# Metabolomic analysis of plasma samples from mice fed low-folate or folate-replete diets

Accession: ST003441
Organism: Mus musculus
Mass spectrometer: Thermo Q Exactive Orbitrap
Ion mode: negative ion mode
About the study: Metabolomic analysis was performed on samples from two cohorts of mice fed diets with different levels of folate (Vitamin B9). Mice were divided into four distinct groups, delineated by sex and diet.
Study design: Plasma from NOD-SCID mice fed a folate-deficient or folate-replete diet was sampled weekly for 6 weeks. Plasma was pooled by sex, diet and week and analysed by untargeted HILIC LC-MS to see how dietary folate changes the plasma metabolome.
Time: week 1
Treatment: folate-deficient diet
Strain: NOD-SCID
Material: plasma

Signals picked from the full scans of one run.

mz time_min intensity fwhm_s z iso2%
273.002 12.20 4.2e4 11 - -
261.073 12.20 3.6e4 6 - -
287.954 12.22 1.0e5 10 - -
247.058 12.22 8.2e4 6 - -
373.040 12.22 6.3e4 7 - -
197.958 12.22 4.1e4 64 - -
348.917 12.22 4.0e4 10 - -
406.904 12.22 3.9e4 36 - -
229.047 12.22 3.7e4 8 - -
259.013 12.22 3.5e4 27 - -
216.919 12.24 1.2e5 6 - -
238.901 12.24 5.8e4 5 - -
229.003 12.24 5.3e4 8 - -
348.904 12.26 2.3e5 5 - -
270.926 12.26 1.9e5 5 - -
330.893 12.26 1.8e5 7 - -
158.935 12.26 1.2e5 6 - -
218.945 12.26 1.1e5 7 - -
260.874 12.26 8.5e4 5 - -
336.869 12.26 6.7e4 4 - -
356.890 12.26 4.8e4 6 - -
449.025 12.28 1.5e5 5 - -
238.892 12.28 1.5e5 5 - -
253.915 12.28 1.2e5 8 - -
294.180 12.28 7.0e4 93 - -
983.524 12.28 6.5e4 9 - -
200.987 12.28 3.4e4 8 - -
217.948 12.28 3.4e4 7 - -
134.865 12.30 1.9e5 15 - -
114.936 12.30 1.8e5 332 - -
175.937 12.30 9.8e4 11 - -
294.887 12.30 9.3e4 14 - -
220.147 12.30 8.9e4 262 - -
472.783 12.30 7.2e4 12 - -
134.916 12.30 6.4e4 21 - -
236.894 12.30 6.2e4 13 - -
216.898 12.30 4.8e4 13 - -
320.884 12.30 3.4e4 7 - -
132.868 12.32 3.1e5 14 - -
80.965 12.32 3.1e5 165 - -
456.809 12.32 2.1e5 13 - -
338.855 12.32 9.6e4 14 - -
849.611 12.32 7.2e4 116 - -
427.998 12.32 6.5e4 13 - -
358.869 12.32 5.2e4 12 - -
576.760 12.32 5.1e4 11 - -
312.882 12.32 3.4e4 5 - -
129.019 12.34 3.5e5 5 - -
136.863 12.34 9.2e4 12 - -
152.918 12.34 6.8e4 22 - -
185.893 12.34 5.3e4 7 - -
316.872 12.34 3.6e4 11 - -
176.917 12.36 4.4e5 9 - -
97.960 12.36 3.5e5 9 - -
143.108 12.36 3.4e5 55 - -
85.030 12.36 3.1e5 5 - -
138.971 12.36 2.8e5 11 - -
232.884 12.36 2.6e5 13 - -
105.936 12.36 2.5e5 208 - -
254.895 12.36 2.4e5 9 - -
330.843 12.36 2.2e5 12 - -
79.957 12.36 1.0e5 8 - -
176.934 12.36 1.0e5 11 - -
292.895 12.36 9.3e4 7 - -
221.801 12.36 9.2e4 49 - -
238.880 12.36 7.1e4 8 - -
218.914 12.36 6.3e4 18 - -
396.826 12.36 6.1e4 7 - -
156.927 12.36 5.5e4 12 - -
198.865 12.36 5.2e4 44 - -
330.852 12.36 4.3e4 11 - -
436.811 12.36 4.0e4 9 - -
570.741 12.36 3.8e4 8 - -
980.527 12.36 3.6e4 12 - -
256.891 12.36 3.5e4 6 - -
195.927 12.38 4.6e5 9 - -
218.906 12.38 3.1e5 12 - -
314.877 12.38 2.1e5 9 - -
96.935 12.38 1.4e5 6 - -
406.016 12.38 1.2e5 13 - -
276.877 12.38 1.1e5 8 - -
96.987 12.38 7.1e4 9 - -
96.950 12.38 6.9e4 7 - -
178.913 12.38 4.8e4 8 - -
984.527 12.38 4.4e4 11 - -
198.928 12.38 4.1e4 9 - -
259.840 12.38 4.1e4 8 - -
374.855 12.38 3.8e4 12 - -
116.960 12.38 3.7e4 31 - -
185.119 12.38 3.3e4 12 - -
314.865 12.40 3.9e5 12 1 21
96.964 12.40 2.6e5 7 - -
96.957 12.40 2.5e5 12 - -
308.049 12.40 2.1e5 16 - -
352.834 12.40 1.2e5 13 - -
254.904 12.40 1.0e5 13 - -
96.965 12.40 9.3e4 11 - -
450.791 12.40 9.1e4 8 - -
217.909 12.40 7.9e4 11 - -
882.560 12.40 6.6e4 19 - -
434.827 12.40 6.6e4 12 - -
96.966 12.40 4.0e4 11 - -
95.025 12.40 3.4e4 57 - -
554.765 12.40 3.4e4 9 - -
848.606 12.42 1.7e5 232 - -
434.814 12.42 1.5e5 9 - -
136.940 12.42 7.5e4 15 - -
412.843 12.42 4.3e4 9 - -
120.938 12.42 3.8e4 13 - -
113.061 12.42 3.3e4 22 - -
296.974 12.44 1.3e5 6 - -
238.892 12.44 8.2e4 8 - -
191.004 12.44 8.1e4 20 - -
371.067 12.44 5.9e4 19 - -
638.404 12.44 5.4e4 13 - -
278.912 12.44 5.3e4 14 - -
189.041 12.44 4.2e4 12 - -
288.988 12.46 3.8e5 8 - -
391.033 12.46 2.8e5 6 - -
312.934 12.46 9.2e4 9 - -
390.037 12.46 6.7e4 6 - -
310.957 12.46 5.4e4 8 - -
432.938 12.46 5.3e4 9 - -
170.119 12.46 5.0e4 26 - -
231.000 12.47 2.7e5 14 1 13
408.924 12.47 8.3e4 6 - -
430.919 12.47 6.1e4 6 - -
206.946 12.47 5.4e4 8 - -
249.150 12.47 5.3e4 242 - -
154.088 12.47 4.2e4 20 - -
168.999 12.47 3.8e4 11 - -
212.990 12.49 4.1e5 13 1 15
310.970 12.49 3.1e5 9 - -
450.949 12.49 2.7e5 6 - -
217.017 12.49 1.7e5 9 - -
154.999 12.49 1.0e5 15 - -
449.952 12.49 9.2e4 6 - -
873.676 12.49 4.8e4 72 - -
336.869 12.49 4.5e4 8 - -
147.030 12.51 3.7e5 18 - -
872.606 12.51 1.3e5 235 - -
405.029 12.51 1.3e5 7 - -
332.951 12.51 1.1e5 11 - -
332.939 12.51 6.4e4 11 - -
250.987 12.51 4.7e4 14 - -
93.019 12.51 4.1e4 76 - -
279.953 12.51 3.8e4 9 - -
312.894 12.51 3.6e4 6 - -
213.002 12.53 2.4e5 11 - -
189.125 12.53 2.0e5 15 - -
107.934 12.53 1.4e5 203 - -
295.997 12.53 9.7e4 6 - -
216.919 12.53 7.9e4 21 - -
252.982 12.53 7.9e4 22 - -
192.020 12.53 6.4e4 12 - -
354.933 12.53 3.4e4 9 - -
191.009 12.55 2.1e5 18 - -
126.989 12.55 1.7e5 13 - -
234.984 12.55 9.9e4 18 - -
310.979 12.55 7.0e4 11 - -
158.935 12.55 6.7e4 29 - -
405.017 12.55 6.2e4 9 - -
246.978 12.55 5.1e4 12 - -
367.062 12.55 3.7e4 11 - -
122.073 12.55 3.4e4 45 - -
190.991 12.57 7.3e4 9 - -
130.999 12.57 5.7e4 13 - -
332.961 12.57 5.5e4 13 - -
895.595 12.57 5.2e4 16 - -
169.012 12.57 4.9e4 6 - -
190.949 12.59 1.4e5 23 - -
211.107 12.59 4.5e4 12 - -
250.958 12.59 3.7e4 11 - -
228.976 12.59 3.7e4 12 - -
171.075 12.59 3.6e4 15 - -
169.124 12.59 3.5e4 9 - -
157.015 12.61 2.6e5 8 - -
205.036 12.61 2.4e5 12 1 -
183.103 12.61 3.7e4 43 - -
285.155 12.63 7.5e4 13 - -
264.952 12.63 6.6e4 56 - -
118.952 12.63 5.2e4 55 - -
95.980 12.65 2.0e5 79 - -
251.042 12.65 5.2e4 19 - -
100.041 12.67 3.6e4 56 - -
310.130 12.69 3.3e4 42 - -
328.156 12.71 3.3e4 65 - -
305.049 12.73 1.1e5 19 - -
308.058 12.73 6.1e4 47 - -
238.902 12.73 3.8e4 18 - -
216.982 12.73 3.3e4 8 - -
187.121 12.73 3.3e4 9 - -
338.888 12.77 3.8e4 32 - -
236.912 12.77 3.7e4 31 - -
76.970 12.79 4.5e5 57 - -
252.925 12.79 6.5e4 36 - -
197.958 12.79 4.5e4 49 - -
234.914 12.81 1.0e5 37 - -
857.525 12.81 4.6e4 48 1 -
122.968 12.83 9.4e4 58 - -
